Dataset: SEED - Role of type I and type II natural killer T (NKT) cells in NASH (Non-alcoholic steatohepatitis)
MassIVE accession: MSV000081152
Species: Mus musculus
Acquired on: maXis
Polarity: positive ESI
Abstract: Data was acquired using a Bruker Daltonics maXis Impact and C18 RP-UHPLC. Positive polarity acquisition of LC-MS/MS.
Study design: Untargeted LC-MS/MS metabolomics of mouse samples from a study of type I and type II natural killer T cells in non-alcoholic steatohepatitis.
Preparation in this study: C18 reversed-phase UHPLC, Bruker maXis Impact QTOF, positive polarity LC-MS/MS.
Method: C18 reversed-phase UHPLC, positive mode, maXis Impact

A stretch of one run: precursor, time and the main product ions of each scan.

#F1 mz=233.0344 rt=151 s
mz 84.9616 abund 56;
mz 107.0514 abund 21;
mz 123.0133 abund 14;
mz 141.0238 abund 19;
mz 143.0388 abund 16;
mz 161.0504 abund 20;
mz 168.9259 abund 13;
mz 186.9363 abund 28;
mz 194.9050 abund 13;
mz 198.9309 abund 100;
mz 204.9487 abund 22;
mz 208.9294 abund 14;
mz 212.9189 abund 21;
mz 216.9416 abund 54

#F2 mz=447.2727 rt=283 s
mz 109.1002 abund 5;
mz 110.0725 abund 31;
mz 133.0310 abund 7;
mz 136.0646 abund 11;
mz 137.0474 abund 11;
mz 156.0779 abund 13;
mz 175.1527 abund 5;
mz 183.1190 abund 5;
mz 323.1593 abund 5;
mz 404.2896 abund 9;
mz 406.3080 abund 5;
mz 445.2552 abund 14;
mz 447.2704 abund 100

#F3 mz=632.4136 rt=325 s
mz 154.9326 abund 17;
mz 159.1178 abund 17;
mz 213.9694 abund 16;
mz 337.2491 abund 15;
mz 353.2492 abund 20;
mz 355.2631 abund 100;
mz 356.2684 abund 35;
mz 373.2724 abund 26;
mz 429.2367 abund 19;
mz 445.2263 abund 18;
mz 447.2437 abund 70;
mz 463.2449 abund 19;
mz 465.2518 abund 40;
mz 632.4151 abund 97

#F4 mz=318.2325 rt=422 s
mz 81.0712 abund 66;
mz 83.0862 abund 46;
mz 91.0568 abund 42;
mz 95.0862 abund 100;
mz 97.1037 abund 64;
mz 109.1012 abund 72;
mz 119.0872 abund 74;
mz 121.1032 abund 47;
mz 123.1188 abund 50;
mz 133.1019 abund 86;
mz 135.1176 abund 71;
mz 146.9961 abund 41;
mz 147.1175 abund 41;
mz 149.0121 abund 52

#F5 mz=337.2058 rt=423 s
mz 110.9780 abund 2;
mz 309.2043 abund 1;
mz 319.1953 abund 35;
mz 320.1989 abund 4;
mz 335.1907 abund 6;
mz 337.2055 abund 100

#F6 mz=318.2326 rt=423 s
mz 81.0729 abund 56;
mz 91.0553 abund 64;
mz 95.0875 abund 100;
mz 121.1032 abund 76;
mz 123.0428 abund 55;
mz 133.1054 abund 58;
mz 135.1194 abund 58;
mz 199.0697 abund 60;
mz 259.1261 abund 55;
mz 297.1295 abund 84

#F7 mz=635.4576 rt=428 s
mz 242.2852 abund 5;
mz 319.1949 abund 7;
mz 337.1390 abund 3;
mz 337.2063 abund 100;
mz 338.2071 abund 20;
mz 339.2197 abund 3;
mz 351.1869 abund 7;
mz 352.1906 abund 5;
mz 353.2006 abund 7;
mz 355.2170 abund 96;
mz 356.2219 abund 20;
mz 369.1960 abund 5;
mz 373.2273 abund 4;
mz 635.4541 abund 10

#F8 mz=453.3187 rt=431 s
mz 95.0864 abund 5;
mz 115.0379 abund 17;
mz 133.1035 abund 8;
mz 135.1162 abund 7;
mz 147.1166 abund 5;
mz 149.1297 abund 5;
mz 337.2073 abund 16;
mz 355.2157 abund 20;
mz 361.2713 abund 8;
mz 370.8844 abund 6;
mz 453.3180 abund 100

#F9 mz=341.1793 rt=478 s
mz 148.0015 abund 5;
mz 184.0385 abund 6;
mz 201.0429 abund 7;
mz 202.0509 abund 5;
mz 205.0533 abund 5;
mz 223.0636 abund 9;
mz 317.1768 abund 7;
mz 341.1809 abund 100

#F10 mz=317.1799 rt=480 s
mz 97.9676 abund 5;
mz 110.9752 abund 8;
mz 115.9795 abund 4;
mz 119.0897 abund 5;
mz 123.0135 abund 4;
mz 128.9869 abund 4;
mz 147.0015 abund 3;
mz 209.0872 abund 5;
mz 227.0964 abund 5;
mz 297.1393 abund 3;
mz 317.1797 abund 100

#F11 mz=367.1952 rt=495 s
mz 97.9698 abund 5;
mz 123.0102 abund 5;
mz 163.0422 abund 5;
mz 169.0562 abund 7;
mz 179.0429 abund 4;
mz 191.0414 abund 4;
mz 215.0628 abund 4;
mz 228.0657 abund 6;
mz 299.1902 abund 6;
mz 317.2049 abund 10;
mz 367.1948 abund 100

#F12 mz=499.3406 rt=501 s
mz 242.1203 abund 1;
mz 372.2183 abund 4;
mz 373.2204 abund 1;
mz 481.3284 abund 2;
mz 484.3069 abund 1;
mz 485.3053 abund 1;
mz 497.3554 abund 3;
mz 499.3419 abund 100

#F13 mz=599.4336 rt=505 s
mz 279.2310 abund 7;
mz 319.1947 abund 26;
mz 320.2005 abund 7;
mz 337.2061 abund 100;
mz 338.2081 abund 18;
mz 355.2164 abund 8

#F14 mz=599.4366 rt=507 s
mz 279.2350 abund 4;
mz 319.1958 abund 30;
mz 320.1970 abund 4;
mz 337.2065 abund 100;
mz 338.2077 abund 13;
mz 355.2158 abund 9

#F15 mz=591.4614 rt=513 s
mz 293.2078 abund 12;
mz 294.2113 abund 3;
mz 321.2417 abund 13;
mz 322.2458 abund 2;
mz 460.2277 abund 3;
mz 461.2351 abund 3;
mz 505.2234 abund 4;
mz 506.2282 abund 2;
mz 533.2561 abund 44;
mz 534.2651 abund 9;
mz 535.2680 abund 2;
mz 565.2803 abund 3;
mz 588.5556 abund 3;
mz 591.4604 abund 100

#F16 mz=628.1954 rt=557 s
mz 223.0650 abund 56;
mz 224.0653 abund 13;
mz 225.0463 abund 19;
mz 266.9978 abund 11;
mz 281.0507 abund 15;
mz 285.0096 abund 31;
mz 299.0634 abund 44;
mz 300.0623 abund 10;
mz 355.0701 abund 100;
mz 356.0705 abund 30;
mz 357.0673 abund 15;
mz 359.0282 abund 18;
mz 371.1013 abund 22;
mz 429.0882 abund 10

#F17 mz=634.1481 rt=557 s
mz 223.0669 abund 12;
mz 224.0622 abund 9;
mz 225.0624 abund 12;
mz 287.0074 abund 10;
mz 300.0667 abund 11;
mz 301.0575 abund 16;
mz 356.0710 abund 23;
mz 357.0696 abund 28;
mz 358.0675 abund 16;
mz 359.0762 abund 9;
mz 361.0330 abund 9;
mz 372.0928 abund 9;
mz 373.0950 abund 14;
mz 634.1499 abund 100

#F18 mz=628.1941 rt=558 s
mz 73.0485 abund 12;
mz 223.0640 abund 55;
mz 224.0643 abund 12;
mz 225.0432 abund 31;
mz 267.0002 abund 11;
mz 281.0503 abund 17;
mz 285.0103 abund 34;
mz 299.0631 abund 43;
mz 355.0708 abund 100;
mz 356.0707 abund 27;
mz 357.0685 abund 15;
mz 359.0306 abund 21;
mz 360.0294 abund 9;
mz 371.1040 abund 19

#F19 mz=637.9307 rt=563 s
mz 87.0455 abund 100;
mz 184.8859 abund 37;
mz 203.1269 abund 31;
mz 635.1529 abund 100;
mz 636.1443 abund 85

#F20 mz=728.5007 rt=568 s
mz 313.2075 abund 4;
mz 725.4915 abund 23;
mz 725.8323 abund 24;
mz 726.1689 abund 17;
mz 726.5060 abund 11;
mz 728.5002 abund 100

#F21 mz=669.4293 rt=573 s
mz 87.0451 abund 12;
mz 203.1268 abund 4;
mz 533.3284 abund 3;
mz 646.4320 abund 7;
mz 646.9278 abund 3;
mz 669.4304 abund 100

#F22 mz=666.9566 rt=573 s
mz 87.0450 abund 100;
mz 203.1292 abund 22;
mz 646.4241 abund 49;
mz 646.9261 abund 35

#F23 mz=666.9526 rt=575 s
mz 87.0453 abund 100;
mz 646.4285 abund 56

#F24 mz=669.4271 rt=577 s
mz 87.0462 abund 13;
mz 145.0867 abund 6;
mz 646.4266 abund 6;
mz 646.9355 abund 5;
mz 669.4309 abund 100

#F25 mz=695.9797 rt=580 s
mz 87.0458 abund 100;
mz 200.1226 abund 22;
mz 203.1297 abund 27;
mz 352.8023 abund 22;
mz 675.4634 abund 39

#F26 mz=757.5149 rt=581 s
mz 117.0921 abund 9;
mz 175.1346 abund 6;
mz 233.1780 abund 5;
mz 389.2546 abund 3;
mz 447.2956 abund 7;
mz 757.5214 abund 100

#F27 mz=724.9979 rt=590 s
mz 87.0458 abund 100;
mz 175.1335 abund 21;
mz 200.1246 abund 15;
mz 203.1287 abund 14;
mz 429.2827 abund 15;
mz 475.2929 abund 14;
mz 707.4575 abund 14

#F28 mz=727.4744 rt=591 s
mz 87.0456 abund 17;
mz 203.1290 abund 3;
mz 417.2460 abund 2;
mz 438.2899 abund 2;
mz 705.4761 abund 4;
mz 705.9774 abund 3;
mz 707.4575 abund 2;
mz 725.4980 abund 14;
mz 725.8317 abund 14;
mz 727.4720 abund 100

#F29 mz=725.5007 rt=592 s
mz 87.0465 abund 100;
mz 117.0923 abund 31;
mz 203.1303 abund 22;
mz 704.4725 abund 32;
mz 704.9587 abund 22;
mz 705.4859 abund 19;
mz 725.4999 abund 34

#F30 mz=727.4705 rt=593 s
mz 87.0452 abund 17;
mz 203.1303 abund 5;
mz 261.1718 abund 3;
mz 417.2423 abund 3;
mz 704.9747 abund 4;
mz 705.9876 abund 2;
mz 725.1575 abund 3;
mz 725.4991 abund 14;
mz 725.8361 abund 9;
mz 727.4733 abund 100

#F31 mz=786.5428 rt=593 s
mz 233.1736 abund 5;
mz 737.4874 abund 4;
mz 786.5439 abund 100

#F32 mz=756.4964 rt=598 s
mz 87.0453 abund 19;
mz 203.1309 abund 3;
mz 229.1428 abund 4;
mz 319.2152 abund 4;
mz 733.9913 abund 6;
mz 756.4951 abund 100

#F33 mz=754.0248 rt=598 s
mz 87.0456 abund 100;
mz 203.1260 abund 25;
mz 261.1682 abund 25

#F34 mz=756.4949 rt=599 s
mz 87.0453 abund 13;
mz 145.0825 abund 2;
mz 200.1249 abund 3;
mz 203.1300 abund 4;
mz 261.1714 abund 2;
mz 733.4890 abund 3;
mz 756.4944 abund 100

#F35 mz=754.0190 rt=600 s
mz 87.0454 abund 100;
mz 200.1254 abund 14;
mz 203.1310 abund 19;
mz 279.1874 abund 11;
mz 417.2434 abund 11;
mz 591.3682 abund 14;
mz 733.4918 abund 22

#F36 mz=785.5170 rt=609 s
mz 87.0464 abund 22;
mz 117.0910 abund 3;
mz 203.1275 abund 6;
mz 417.2468 abund 3;
mz 762.5076 abund 3;
mz 783.0373 abund 3;
mz 783.1885 abund 4;
mz 783.5372 abund 4;
mz 785.5163 abund 100

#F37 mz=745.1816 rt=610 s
mz 157.1034 abund 9;
mz 175.1323 abund 9;
mz 186.1260 abund 11;
mz 390.2632 abund 8;
mz 409.2687 abund 12;
mz 409.7733 abund 7;
mz 438.2907 abund 14;
mz 447.2936 abund 9;
mz 467.8093 abund 8;
mz 505.3342 abund 12;
mz 525.3514 abund 11;
mz 621.4185 abund 7;
mz 679.4557 abund 8;
mz 745.1829 abund 100

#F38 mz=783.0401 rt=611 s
mz 81.0326 abund 36;
mz 87.0458 abund 100;
mz 157.1206 abund 26;
mz 200.1233 abund 25;
mz 203.1317 abund 45;
mz 357.0697 abund 34;
mz 417.2431 abund 23;
mz 475.2855 abund 23;
mz 765.4908 abund 22;
mz 781.1901 abund 86;
mz 783.0407 abund 35

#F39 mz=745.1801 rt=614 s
mz 117.0904 abund 9;
mz 157.1245 abund 8;
mz 380.2474 abund 7;
mz 409.2666 abund 8;
mz 409.7701 abund 8;
mz 438.2930 abund 9;
mz 447.2955 abund 8;
mz 467.3121 abund 12;
mz 496.3260 abund 7;
mz 505.3289 abund 9;
mz 554.3749 abund 8;
mz 612.9238 abund 6;
mz 679.4560 abund 8;
mz 745.1865 abund 100

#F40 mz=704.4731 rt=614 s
mz 157.1230 abund 10;
mz 226.9509 abund 8;
mz 429.3373 abund 7;
mz 681.9640 abund 7;
mz 704.4720 abund 100

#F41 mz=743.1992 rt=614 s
mz 117.0914 abund 54;
mz 157.1234 abund 38;
mz 216.9230 abund 37;
mz 389.2439 abund 60;
mz 409.2667 abund 87;
mz 409.7681 abund 40;
mz 438.2887 abund 100;
mz 447.2975 abund 57;
mz 467.3119 abund 42;
mz 496.3344 abund 82;
mz 505.3383 abund 52;
mz 554.3692 abund 41;
mz 621.4132 abund 65;
mz 737.4905 abund 48

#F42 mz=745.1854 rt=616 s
mz 117.0907 abund 13;
mz 175.1338 abund 8;
mz 380.2473 abund 9;
mz 409.2754 abund 8;
mz 409.7649 abund 7;
mz 438.2905 abund 10;
mz 439.2869 abund 7;
mz 447.2964 abund 9;
mz 467.3057 abund 10;
mz 496.3363 abund 13;
mz 505.3279 abund 8;
mz 525.3474 abund 7;
mz 737.4975 abund 9;
mz 745.1831 abund 100

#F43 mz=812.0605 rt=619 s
mz 87.0450 abund 100;
mz 145.0863 abund 19;
mz 200.1215 abund 36;
mz 203.1305 abund 29;
mz 233.1808 abund 15;
mz 261.1701 abund 16;
mz 417.2433 abund 19;
mz 812.0655 abund 19

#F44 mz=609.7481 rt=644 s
mz 447.2957 abund 5;
mz 609.7485 abund 100

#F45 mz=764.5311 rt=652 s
mz 117.0911 abund 8;
mz 158.9640 abund 6;
mz 216.9258 abund 6;
mz 226.9475 abund 9;
mz 389.2516 abund 7;
mz 409.2661 abund 9;
mz 438.2868 abund 6;
mz 467.3124 abund 6;
mz 525.3536 abund 7;
mz 554.3751 abund 7;
mz 737.5015 abund 7;
mz 762.5157 abund 17;
mz 763.0096 abund 10;
mz 764.5280 abund 100

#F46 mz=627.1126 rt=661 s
mz 80.9494 abund 25;
mz 90.9782 abund 50;
mz 117.0926 abund 31;
mz 158.9646 abund 67;
mz 175.1340 abund 24;
mz 216.9229 abund 48;
mz 226.9523 abund 100;
mz 389.2584 abund 26;
mz 409.2693 abund 22;
mz 447.2913 abund 23;
mz 505.3387 abund 34;
mz 563.3743 abund 20;
mz 624.0352 abund 59;
mz 625.3928 abund 33

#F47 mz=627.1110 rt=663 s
mz 90.9772 abund 64;
mz 117.0919 abund 30;
mz 158.9625 abund 100;
mz 216.9233 abund 75;
mz 218.9238 abund 23;
mz 226.9526 abund 73;
mz 380.2437 abund 23;
mz 389.2516 abund 56;
mz 447.2905 abund 25;
mz 467.3170 abund 22;
mz 505.3387 abund 30;
mz 621.4162 abund 40;
mz 624.0292 abund 78;
mz 625.3962 abund 23

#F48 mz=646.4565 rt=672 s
mz 158.9638 abund 67;
mz 216.9228 abund 31;
mz 226.9519 abund 100;
mz 233.1753 abund 37;
mz 389.2557 abund 43;
mz 409.2694 abund 61;
mz 505.3311 abund 38;
mz 563.3739 abund 49;
mz 621.4129 abund 52

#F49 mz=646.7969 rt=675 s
mz 117.0939 abund 53;
mz 158.9686 abund 37;
mz 175.0334 abund 40;
mz 186.1289 abund 49;
mz 226.9531 abund 98;
mz 380.2503 abund 48;
mz 389.2553 abund 100;
mz 400.2584 abund 42;
mz 409.2690 abund 73;
mz 438.2867 abund 63;
mz 438.7920 abund 42;
mz 447.3000 abund 40;
mz 505.3408 abund 71;
mz 563.3852 abund 48

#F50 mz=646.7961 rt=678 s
mz 158.9647 abund 100;
mz 226.9516 abund 85;
mz 351.2279 abund 71;
mz 371.2396 abund 63;
mz 380.2437 abund 55;
mz 389.2499 abund 82;
mz 409.2690 abund 80;
mz 438.2926 abund 59;
mz 438.7946 abund 48;
mz 447.2935 abund 90;
mz 496.3297 abund 56;
mz 505.3266 abund 66;
mz 563.3828 abund 59;
mz 621.4141 abund 69

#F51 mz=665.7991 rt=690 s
mz 87.0459 abund 21;
mz 90.9787 abund 22;
mz 117.0923 abund 15;
mz 136.0637 abund 11;
mz 158.9648 abund 74;
mz 216.9231 abund 11;
mz 226.9513 abund 100;
mz 294.9426 abund 15;
mz 409.2658 abund 12;
mz 438.2844 abund 12;
mz 447.2975 abund 18;
mz 563.3785 abund 16;
mz 621.4171 abund 13;
mz 663.4525 abund 16

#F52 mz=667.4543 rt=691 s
mz 87.0452 abund 2;
mz 90.9769 abund 6;
mz 158.9647 abund 14;
mz 162.9975 abund 3;
mz 186.1213 abund 2;
mz 226.9524 abund 26;
mz 389.2502 abund 3;
mz 409.2752 abund 3;
mz 447.2879 abund 3;
mz 467.3116 abund 3;
mz 505.3326 abund 4;
mz 525.8528 abund 3;
mz 563.3696 abund 2;
mz 667.4566 abund 100

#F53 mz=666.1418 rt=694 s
mz 90.9779 abund 11;
mz 158.9652 abund 59;
mz 175.0363 abund 12;
mz 226.9516 abund 100;
mz 380.7483 abund 9;
mz 389.2556 abund 12;
mz 409.2662 abund 9;
mz 447.2981 abund 15;
mz 495.2662 abund 12;
mz 505.3413 abund 17;
mz 525.3525 abund 10;
mz 621.4193 abund 13;
mz 663.4374 abund 13;
mz 664.4475 abund 11

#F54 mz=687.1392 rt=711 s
mz 87.0454 abund 3;
mz 158.9632 abund 5;
mz 226.9531 abund 6;
mz 389.2465 abund 3;
mz 409.7693 abund 3;
mz 438.2916 abund 2;
mz 447.3024 abund 3;
mz 496.3354 abund 3;
mz 496.8302 abund 2;
mz 505.3421 abund 2;
mz 525.3395 abund 3;
mz 621.4162 abund 3;
mz 679.4569 abund 3;
mz 687.1386 abund 100

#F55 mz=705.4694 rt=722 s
mz 87.0464 abund 15;
mz 90.9785 abund 12;
mz 158.9640 abund 36;
mz 162.9983 abund 6;
mz 226.0641 abund 4;
mz 226.9526 abund 96;
mz 227.9573 abund 7;
mz 294.9410 abund 5;
mz 298.9749 abund 7;
mz 362.9323 abund 5;
mz 686.8047 abund 16;
mz 687.1345 abund 7;
mz 687.4623 abund 5;
mz 705.4703 abund 100

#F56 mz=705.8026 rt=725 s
mz 87.0459 abund 11;
mz 90.9766 abund 6;
mz 117.0921 abund 5;
mz 158.9645 abund 18;
mz 162.9979 abund 10;
mz 203.1279 abund 6;
mz 226.9528 abund 79;
mz 294.9401 abund 5;
mz 298.9748 abund 8;
mz 686.8071 abund 14;
mz 687.1464 abund 6;
mz 687.4785 abund 6;
mz 705.8068 abund 100
